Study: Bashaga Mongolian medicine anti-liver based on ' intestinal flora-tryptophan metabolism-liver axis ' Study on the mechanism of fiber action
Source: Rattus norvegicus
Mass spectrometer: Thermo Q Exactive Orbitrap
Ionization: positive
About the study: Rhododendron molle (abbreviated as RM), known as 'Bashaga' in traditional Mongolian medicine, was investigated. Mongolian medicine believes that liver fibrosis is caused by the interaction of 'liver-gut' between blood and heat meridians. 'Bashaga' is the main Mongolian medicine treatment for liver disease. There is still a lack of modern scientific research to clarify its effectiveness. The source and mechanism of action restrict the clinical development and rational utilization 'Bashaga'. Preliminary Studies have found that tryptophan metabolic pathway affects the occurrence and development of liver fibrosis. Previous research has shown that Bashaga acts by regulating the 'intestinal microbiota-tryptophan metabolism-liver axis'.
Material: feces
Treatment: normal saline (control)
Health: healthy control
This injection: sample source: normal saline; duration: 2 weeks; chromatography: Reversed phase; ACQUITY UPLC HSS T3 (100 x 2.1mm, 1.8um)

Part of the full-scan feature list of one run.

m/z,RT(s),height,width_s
226.0123,733,1.1e6,71
140.9959,733,1.1e6,47
112.5201,733,1.0e6,32
182.0225,733,6.5e5,26
797.0783,733,6.0e5,15
142.9914,733,4.8e5,28
484.2756,733,4.6e5,143
185.9891,733,4.3e5,24
182.0181,733,4.3e5,64
853.8822,733,3.8e5,15
855.6221,733,3.5e5,17
140.9854,733,3.3e5,26
100.9572,733,3.0e5,21
243.9419,733,2.5e5,17
941.6143,733,2.2e5,11
113.5189,733,2.1e5,28
646.5771,733,2.0e5,23
782.5690,733,1.8e5,23
848.6283,733,9.8e4,26
202.9964,733,9.1e4,17
628.1946,735,1.8e6,6
362.8998,735,1.4e6,62
132.0354,735,1.0e6,41
600.4161,735,7.5e5,6
142.9868,735,4.1e5,51
599.4096,735,3.9e5,23
211.0105,735,2.7e5,28
208.0210,735,2.5e5,39
103.9560,735,2.5e5,21
134.5301,735,2.4e5,9
856.1084,735,2.3e5,13
833.4796,735,2.0e5,13
751.3724,735,1.5e5,23
293.8963,735,1.1e5,13
413.3416,738,7.8e5,8
447.8777,738,7.7e5,56
426.3815,738,6.9e5,6
111.5195,738,6.7e5,58
532.8554,738,6.7e5,51
798.3177,738,2.8e5,19
840.6119,738,2.4e5,15
111.0167,738,1.9e5,11
132.0326,738,1.9e5,45
122.0716,738,1.2e5,34
487.8337,738,9.9e4,13
295.2634,740,1.7e6,6
263.2372,740,1.1e6,6
403.3577,740,6.5e5,9
425.3406,740,4.8e5,9
304.3002,740,3.0e5,45
358.2957,740,2.2e5,19
331.2676,740,1.8e5,21
303.2725,740,1.8e5,23
351.9052,740,9.7e4,15
352.2849,742,1.4e6,9
439.3188,742,7.8e5,13
417.3368,742,5.5e5,9
617.4752,742,5.1e5,21
200.2583,742,3.1e5,21
646.4185,742,2.7e5,26
748.4459,742,2.3e5,23
671.4859,742,2.3e5,32
432.7696,742,2.2e5,21
906.2599,742,1.2e5,43
136.1122,742,1.1e5,19
275.2778,742,1.1e5,23
121.0237,744,5.1e5,53
399.3259,744,2.6e5,11
203.2472,744,1.9e5,11
219.1744,744,1.7e5,23
256.2638,744,1.1e5,13
243.8840,744,8.1e4,15
214.2169,746,5.3e5,145
185.0079,746,3.5e5,15
409.3472,746,3.3e5,9
457.3500,746,2.3e5,26
165.9830,746,1.1e5,19
130.1719,746,1.1e5,19
277.9223,748,1.6e6,66
326.3421,748,1.6e6,6
531.4085,748,1.4e6,9
629.4756,748,1.3e6,13
401.3419,748,1.2e6,11
243.0026,748,1.2e6,47
385.3468,748,1.1e6,23
312.3265,748,9.3e5,9
589.4830,748,7.5e5,36
411.3262,748,7.4e5,6
485.3602,748,7.3e5,13
244.9979,748,4.6e5,49
462.4635,748,3.9e5,43
188.9789,748,3.7e5,23
205.1227,748,3.6e5,11
174.1280,748,3.4e5,28
205.9691,748,2.5e5,21
692.7472,748,2.0e5,19
653.3402,748,1.2e5,21
130.5335,748,1.2e5,13
733.3616,748,1.2e5,32
270.2792,748,1.1e5,19
583.4146,750,6.3e5,11
377.3206,750,5.5e5,9
109.0229,750,5.4e5,9
286.9066,750,4.7e5,49
115.9646,750,1.9e5,21
210.1573,750,1.8e5,26
133.5303,753,6.0e5,41
423.3257,753,4.9e5,15
441.3320,753,2.9e5,11
360.2280,753,2.5e5,21
598.4520,753,1.9e5,21
284.9111,755,1.5e6,32
559.5178,755,1.0e6,21
369.3518,755,9.9e5,13
537.5361,755,9.7e5,17
325.9376,755,4.3e5,26
590.4862,755,3.4e5,36
441.3731,755,3.2e5,6
629.4182,755,2.8e5,9
461.3628,755,2.8e5,15
514.3226,755,2.2e5,19
112.0239,755,1.2e5,15
130.1542,757,1.4e6,71
360.8575,757,5.8e5,32
685.4950,757,4.5e5,15
443.3523,757,4.4e5,19
301.1259,757,3.9e5,38
617.8318,757,3.0e5,11
659.4849,757,2.1e5,17
421.7946,757,2.1e5,19
327.9329,757,2.1e5,15
759.2228,757,1.1e5,23
213.1099,757,1.0e5,26
293.8962,757,9.6e4,24
381.3518,761,1.2e6,15
388.2226,761,2.0e5,21
397.3469,763,1.9e6,11
439.3192,763,5.2e5,11
447.2871,763,4.1e5,11
430.3770,763,3.6e5,13
530.8128,763,3.5e5,28
615.7901,763,3.4e5,30
331.2072,763,2.6e5,6
446.2646,763,2.4e5,26
589.4270,763,1.9e5,17
855.1207,765,4.4e5,24
233.9712,765,3.1e5,62
499.2738,765,8.1e4,19
663.4538,767,1.7e6,17
130.1551,767,1.3e6,56
445.8350,767,5.6e5,23
792.6051,767,4.5e5,17
862.6834,767,3.4e5,23
187.1268,767,2.5e5,17
628.4633,767,2.3e5,34
650.4534,767,8.4e4,13
367.3363,770,6.9e5,9
645.4134,770,6.5e5,13
411.3626,770,6.1e5,11
407.3677,770,5.6e5,9
686.4391,770,4.1e5,17
345.9095,770,3.4e5,15
130.1690,770,3.1e5,13
270.3306,770,2.4e5,38
864.6243,770,2.3e5,21
567.4200,772,1.9e6,9
163.9907,772,4.3e5,11
470.2762,772,3.2e5,30
584.4223,774,1.6e6,11
